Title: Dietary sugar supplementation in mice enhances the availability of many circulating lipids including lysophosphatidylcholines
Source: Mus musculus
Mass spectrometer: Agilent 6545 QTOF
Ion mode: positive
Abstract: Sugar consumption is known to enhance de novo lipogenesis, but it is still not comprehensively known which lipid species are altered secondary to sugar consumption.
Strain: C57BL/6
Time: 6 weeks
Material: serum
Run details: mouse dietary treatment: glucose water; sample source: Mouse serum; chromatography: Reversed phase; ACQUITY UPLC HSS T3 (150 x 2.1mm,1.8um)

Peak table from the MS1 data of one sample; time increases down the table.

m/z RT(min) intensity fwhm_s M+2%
186.1 1.33 4.6e2 8 -
238.2 1.33 4.4e2 5 -
225.2 1.33 4.2e2 3 -
175.1 1.33 4.0e2 10 -
242.2 1.33 4.0e2 4 -
189.1 1.33 3.7e2 10 -
187.1 1.33 3.6e2 4 -
172.1 1.33 3.2e2 2 -
172.1 1.33 3.0e2 2 -
169.1 1.34 1.4e3 5 -
232.2 1.34 1.4e3 5 -
437.2 1.34 1.3e3 2 -
152.1 1.34 1.2e3 6 -
235.2 1.34 1.1e3 2 -
167.1 1.34 1.0e3 9 -
276.1 1.34 1.0e3 3 -
170.1 1.34 1.0e3 3 -
179.1 1.34 9.0e2 4 -
534.3 1.34 8.8e2 6 -
696.4 1.34 8.7e2 6 -
302.2 1.34 7.7e2 6 -
210.2 1.34 7.0e2 3 -
182.1 1.34 6.9e2 5 -
227.1 1.34 5.0e2 4 -
187.1 1.34 4.6e2 3 -
638.4 1.34 4.4e2 5 -
164.1 1.34 3.7e2 4 -
225.2 1.34 3.6e2 4 -
244.1 1.34 2.8e2 3 -
255.2 1.34 2.5e2 3 -
243.2 1.34 2.5e2 4 -
460.2 1.34 2.4e2 2 -
205.1 1.34 1.6e3 5 -
229.2 1.34 1.6e3 6 -
164.1 1.34 1.5e3 4 -
151.1 1.34 1.4e3 4 -
171.1 1.34 1.3e3 6 -
407.2 1.34 1.2e3 6 -
249.2 1.34 1.2e3 1 -
402.2 1.34 1.0e3 5 -
433.3 1.34 9.6e2 3 -
297.1 1.34 9.6e2 6 -
203.2 1.34 9.3e2 3 -
599.4 1.34 9.2e2 3 -
246.2 1.34 7.5e2 7 -
181.1 1.34 7.2e2 6 -
740.5 1.34 5.9e2 5 -
666.4 1.34 5.5e2 5 -
211.2 1.34 5.3e2 3 -
200.1 1.34 5.1e2 6 -
188.1 1.34 5.0e2 5 -
246.1 1.34 5.0e2 4 -
445.3 1.34 4.9e2 5 -
190.1 1.34 4.8e2 6 -
224.1 1.34 4.6e2 5 -
265.2 1.34 4.5e2 3 -
178.1 1.34 4.2e2 3 -
226.2 1.34 4.1e2 7 -
187.1 1.34 3.9e2 5 -
213.1 1.34 3.8e2 4 -
222.1 1.34 3.7e2 4 -
178.1 1.34 3.4e2 7 -
828.5 1.34 3.1e2 4 -
269.2 1.34 2.9e2 3 -
672.4 1.34 2.3e2 3 -
578.3 1.35 9.2e2 6 -
183.1 1.35 8.9e2 4 -
451.2 1.35 8.6e2 5 -
490.3 1.35 8.0e2 8 -
183.1 1.35 7.9e2 8 -
550.3 1.35 6.6e2 7 -
622.4 1.35 6.6e2 5 -
180.1 1.35 6.4e2 5 -
165.1 1.35 6.1e2 5 -
215.1 1.35 6.1e2 4 -
309.2 1.35 6.0e2 6 -
151.1 1.35 6.0e2 7 -
212.1 1.35 5.6e2 5 -
539.3 1.35 5.6e2 5 -
594.4 1.35 5.5e2 7 -
252.2 1.35 4.8e2 9 -
784.5 1.35 4.3e2 4 -
173.1 1.35 3.9e2 3 -
423.3 1.35 3.8e2 2 -
224.2 1.35 3.7e2 4 -
163.1 1.35 3.6e2 12 -
186.1 1.35 3.5e2 4 -
892.5 1.35 3.3e2 7 -
430.3 1.35 2.9e2 2 -
652.4 1.36 1.7e3 7 -
166.1 1.36 1.5e3 6 -
247.1 1.36 1.4e3 5 -
184.1 1.36 1.3e3 3 -
203.0 1.36 1.2e3 4 -
253.1 1.36 1.1e3 5 -
358.2 1.36 8.5e2 7 -
446.3 1.36 8.2e2 7 -
459.3 1.36 8.1e2 7 -
506.3 1.36 6.8e2 7 -
194.1 1.36 6.1e2 7 -
201.2 1.36 4.8e2 6 -
198.2 1.36 4.0e2 4 -
804.5 1.36 3.5e2 9 -
627.3 1.36 3.5e2 2 -
489.3 1.36 3.2e2 4 -
478.3 1.36 3.1e2 6 -
233.2 1.36 3.1e2 2 -
671.3 1.36 2.8e2 3 -
191.0 1.37 1.7e3 5 -
242.1 1.37 1.5e3 5 -
214.1 1.37 1.4e3 4 -
155.2 1.37 1.2e3 4 -
297.2 1.37 1.1e3 5 -
341.1 1.37 8.9e2 5 -
176.1 1.37 8.7e2 8 -
167.0 1.37 7.9e2 3 -
150.1 1.37 6.3e2 6 -
503.3 1.37 5.8e2 6 -
194.1 1.37 5.5e2 4 -
583.3 1.37 5.4e2 4 -
701.4 1.37 5.2e2 4 -
253.1 1.37 5.1e2 9 -
213.2 1.37 4.8e2 2 -
222.1 1.37 3.7e2 6 -
657.4 1.38 8.5e2 4 -
495.2 1.38 6.8e2 5 -
314.2 1.38 6.1e2 14 -
511.3 1.38 5.6e2 4 -
429.2 1.38 5.6e2 3 -
251.1 1.38 5.2e2 7 -
340.2 1.38 4.8e2 7 -
760.5 1.38 3.1e2 9 -
181.2 1.39 8.2e2 5 -
362.2 1.39 6.0e2 5 -
595.4 1.39 2.8e2 4 -
613.3 1.39 1.2e3 5 -
467.3 1.39 7.8e2 6 -
206.2 1.39 7.8e2 5 -
526.9 1.39 4.6e2 4 -
406.2 1.39 4.3e2 4 -
296.2 1.39 3.8e2 7 -
237.2 1.39 3.5e2 7 -
227.0 1.40 1.6e3 4 -
477.3 1.40 1.5e3 6 -
188.1 1.40 1.2e3 9 -
423.2 1.40 1.0e3 5 -
150.1 1.40 7.6e2 9 -
418.3 1.40 7.3e2 7 -
225.2 1.40 7.0e2 4 -
203.1 1.40 5.9e2 9 -
236.2 1.40 4.7e2 5 -
430.9 1.40 4.3e2 3 -
384.2 1.40 3.6e2 6 -
385.3 1.41 9.5e2 3 -
318.2 1.41 9.2e2 5 -
768.5 1.41 6.2e2 3 -
176.1 1.41 4.8e2 4 -
230.1 1.42 1.7e3 6 -
415.3 1.42 1.7e3 7 -
291.1 1.42 1.5e3 4 -
379.2 1.42 1.5e3 5 -
216.1 1.42 1.5e3 3 -
155.1 1.42 7.6e2 10 -
497.2 1.42 7.5e2 3 -
374.2 1.42 6.9e2 7 -
462.3 1.42 6.8e2 7 -
193.2 1.42 5.7e2 3 -
318.2 1.42 5.3e2 2 -
460.3 1.42 4.1e2 4 -
220.1 1.42 3.7e2 6 -
409.2 1.43 1.7e3 4 -
190.1 1.43 1.5e3 2 -
453.2 1.43 1.1e3 4 -
247.1 1.43 9.8e2 4 -
156.1 1.43 9.8e2 3 -
271.0 1.43 8.3e2 3 -
170.1 1.43 6.4e2 8 -
211.1 1.43 5.8e2 9 -
176.1 1.43 5.7e2 5 -
363.2 1.43 4.6e2 3 -
210.1 1.43 4.6e2 10 -
541.3 1.43 3.5e2 3 -
534.3 1.43 3.0e2 4 -
377.2 1.43 2.8e2 3 -
172.1 1.44 1.1e3 4 -
230.2 1.44 7.2e2 7 -
446.3 1.44 6.8e2 5 -
181.0 1.44 6.6e2 6 -
240.1 1.44 6.0e2 3 -
186.2 1.44 5.2e2 7 -
430.3 1.44 3.8e2 2 -
245.1 1.44 1.4e3 4 -
289.1 1.44 9.9e2 4 -
319.2 1.44 9.8e2 3 -
233.1 1.44 7.5e2 4 -
386.2 1.44 6.1e2 3 -
333.2 1.44 5.5e2 4 -
220.1 1.44 5.4e2 11 -
260.2 1.44 5.3e2 9 -
347.2 1.44 3.5e2 2 -
157.1 1.44 3.3e2 2 -
156.0 1.45 1.2e3 5 -
275.1 1.45 7.9e2 4 -
232.1 1.45 4.7e2 10 -
267.1 1.45 4.7e2 11 -
231.1 1.46 8.2e2 4 -
233.2 1.46 8.0e2 4 -
402.3 1.46 7.7e2 6 -
358.2 1.46 7.3e2 6 -
303.1 1.46 6.3e2 4 -
209.1 1.46 4.8e2 10 -
184.2 1.47 6.8e2 6 -
203.1 1.48 1.1e3 3 -
236.2 1.48 3.5e2 13 -
333.2 1.48 3.4e2 6 -
281.0 1.48 3.0e2 6 -
297.2 1.49 7.1e2 6 -
264.9 1.49 6.1e2 9 -
253.2 1.49 5.7e2 4 -
342.2 1.49 4.3e2 4 -
286.9 1.49 4.2e2 5 -
203.1 1.50 8.1e2 4 -
177.1 1.50 5.3e2 3 -
209.1 1.50 4.5e2 18 -
391.8 1.50 2.9e2 2 -
300.7 1.51 7.9e2 4 -
289.2 1.51 7.2e2 6 -
193.1 1.51 7.2e2 5 -
245.1 1.51 6.7e2 10 -
253.2 1.51 6.6e2 3 -
273.1 1.51 4.7e2 7 -
188.2 1.51 2.5e2 3 -
174.1 1.52 6.5e2 5 -
153.1 1.52 6.1e2 7 -
330.2 1.52 4.9e2 8 -
400.3 1.52 4.8e2 4 -
209.2 1.52 3.9e2 4 -
347.2 1.52 3.8e2 4 -
311.2 1.52 3.6e2 2 -
250.2 1.52 3.1e2 7 -
460.3 1.52 3.0e2 2 -
242.9 1.53 9.1e2 12 -
340.2 1.53 8.4e2 4 -
184.2 1.53 7.6e2 4 -
236.2 1.53 7.3e2 5 -
191.1 1.53 7.2e2 4 -
384.2 1.53 5.7e2 6 -
638.8 1.53 4.6e2 10 -
434.8 1.53 4.0e2 4 -
1051.7 1.54 1.1e3 3 -
440.9 1.54 1.0e3 13 -
239.1 1.54 8.4e2 2 -
287.1 1.54 7.2e2 3 -
462.8 1.54 6.4e2 13 -
356.2 1.54 5.3e2 6 -
504.3 1.54 4.6e2 6 -
229.1 1.54 4.3e2 4 -
223.1 1.54 4.2e2 5 -
567.4 1.54 4.2e2 2 -
660.8 1.54 2.8e2 5 -
351.6 1.54 9.8e2 5 -
202.2 1.54 4.8e2 8 -
386.3 1.54 4.0e2 4 -
302.2 1.54 3.5e2 4 -
576.4 1.55 5.1e2 4 -
334.7 1.55 4.3e2 3 -
533.3 1.55 4.1e2 5 -
836.8 1.55 3.4e2 6 -
287.1 1.56 9.4e2 3 -
167.2 1.56 4.9e2 10 -
351.9 1.56 4.8e2 4 -
179.1 1.56 3.9e2 7 -
456.8 1.56 3.9e2 3 -
488.3 1.56 3.2e2 3 -
576.9 1.56 2.8e2 3 -
237.0 1.57 5.5e2 9 -
320.2 1.57 5.5e2 5 -
257.2 1.57 5.2e2 5 -
259.2 1.57 4.2e2 5 -
180.1 1.57 3.8e2 8 -
670.4 1.58 5.4e2 6 -
309.2 1.58 5.0e2 6 -
194.1 1.58 4.2e2 8 -
198.2 1.58 3.5e2 5 -
317.2 1.58 3.5e2 4 -
265.1 1.58 3.5e2 3 -
458.3 1.58 3.2e2 9 -
370.2 1.58 2.6e2 4 -
238.1 1.58 1.2e3 6 -
323.2 1.58 3.7e2 3 -
428.3 1.58 3.2e2 8 -
892.5 1.58 2.7e2 3 -
237.1 1.59 8.9e2 5 -
345.2 1.59 8.8e2 6 -
197.1 1.59 8.5e2 5 -
181.2 1.59 4.5e2 7 -
264.2 1.59 2.5e2 2 -
251.1 1.60 1.2e3 6 -
184.2 1.60 7.5e2 2 -
175.1 1.60 5.1e2 8 -
255.2 1.60 4.3e2 6 -
434.9 1.60 4.2e2 6 -
257.2 1.60 3.7e2 2 -
224.2 1.60 3.6e2 3 -
716.4 1.60 3.2e2 4 -
205.1 1.60 3.0e2 5 -
257.1 1.61 1.5e3 7 -
159.1 1.61 1.3e3 8 -
288.2 1.61 4.5e2 2 -
223.1 1.61 3.8e2 7 -
297.2 1.61 3.7e2 7 -
546.4 1.61 3.6e2 4 -
279.1 1.61 3.4e2 3 -
760.5 1.61 3.2e2 8 -
329.2 1.61 3.2e2 6 -
207.1 1.61 3.2e2 7 -
472.3 1.61 2.7e2 3 -
183.1 1.61 2.6e2 5 -
265.1 1.62 6.1e2 3 -
181.1 1.62 4.6e2 8 -
160.1 1.62 3.1e2 6 -
616.8 1.63 6.6e2 16 -
990.7 1.63 3.6e2 11 -
282.3 1.63 3.5e2 2 -
412.9 1.63 3.1e2 15 -
283.2 1.63 2.5e2 4 -
251.2 1.63 8.3e2 8 -
184.2 1.63 6.3e2 2 -
152.1 1.63 3.0e2 4 -
263.2 1.63 3.0e2 4 -
211.1 1.64 1.4e3 8 -
212.2 1.64 5.1e2 7 -
175.1 1.65 3.9e2 5 -
610.8 1.65 2.9e2 7 -
165.1 1.66 4.1e2 8 -
1166.7 1.67 3.3e2 5 -
446.0 1.68 7.6e2 10 -
668.5 1.68 7.3e2 7 -
231.1 1.68 6.5e2 6 -
314.2 1.68 3.6e2 3 -
334.3 1.69 1.2e3 6 -
445.6 1.69 8.9e2 10 -
222.1 1.69 8.4e2 4 -
668.0 1.69 5.2e2 17 -
848.5 1.70 3.4e2 27 -
266.2 1.71 1.0e3 3 -
195.1 1.71 6.5e2 9 -
177.1 1.71 2.9e2 4 -
265.1 1.72 7.9e2 5 -
403.2 1.72 5.4e2 11 -
202.2 1.72 4.6e2 3 -
378.3 1.72 4.5e2 3 -
181.2 1.72 4.3e2 6 -
326.3 1.72 3.6e2 4 -
184.2 1.73 7.1e2 2 -
310.2 1.73 6.7e2 6 -
208.2 1.73 6.7e2 6 -
244.2 1.73 6.0e2 7 -
161.1 1.73 4.7e2 14 -
414.3 1.73 3.7e2 13 -
230.2 1.73 3.6e2 2 -
163.1 1.73 5.7e2 6 -
246.2 1.73 3.5e2 7 -
198.2 1.74 1.4e3 6 -
225.1 1.74 1.4e3 7 -
804.5 1.74 3.8e2 18 -
428.3 1.74 2.8e2 8 -
315.2 1.75 6.7e2 3 -
393.1 1.76 4.6e2 5 -
1496.6 1.76 3.0e2 5 -
760.5 1.76 2.6e2 3 -
278.2 1.77 1.3e3 8 -
385.3 1.77 7.2e2 7 -
214.2 1.77 4.5e2 6 -
466.2 1.78 1.6e3 6 29
255.1 1.78 3.6e2 4 -
253.2 1.78 3.3e2 5 -
184.2 1.78 1.2e3 5 -
538.3 1.78 5.5e2 8 -
584.4 1.79 8.0e2 7 -
389.6 1.79 7.1e2 9 -
293.2 1.79 6.7e2 6 -
473.1 1.79 5.4e2 8 -
195.2 1.82 2.8e2 4 -
583.9 1.83 1.5e3 11 -
209.2 1.83 8.2e2 11 -
552.3 1.83 4.9e2 6 -
257.2 1.84 9.3e2 5 -
179.1 1.84 5.6e2 12 -
240.2 1.84 3.7e2 3 -
279.2 1.85 5.3e2 8 -
274.2 1.86 1.4e3 5 -
239.2 1.86 1.2e3 5 -
748.8 1.86 1.2e3 20 -
211.2 1.86 6.6e2 8 -
347.2 1.86 6.6e2 5 -
221.2 1.86 5.2e2 6 -
389.3 1.87 9.2e2 2 -
398.3 1.87 8.7e2 7 -
357.2 1.87 6.3e2 3 -
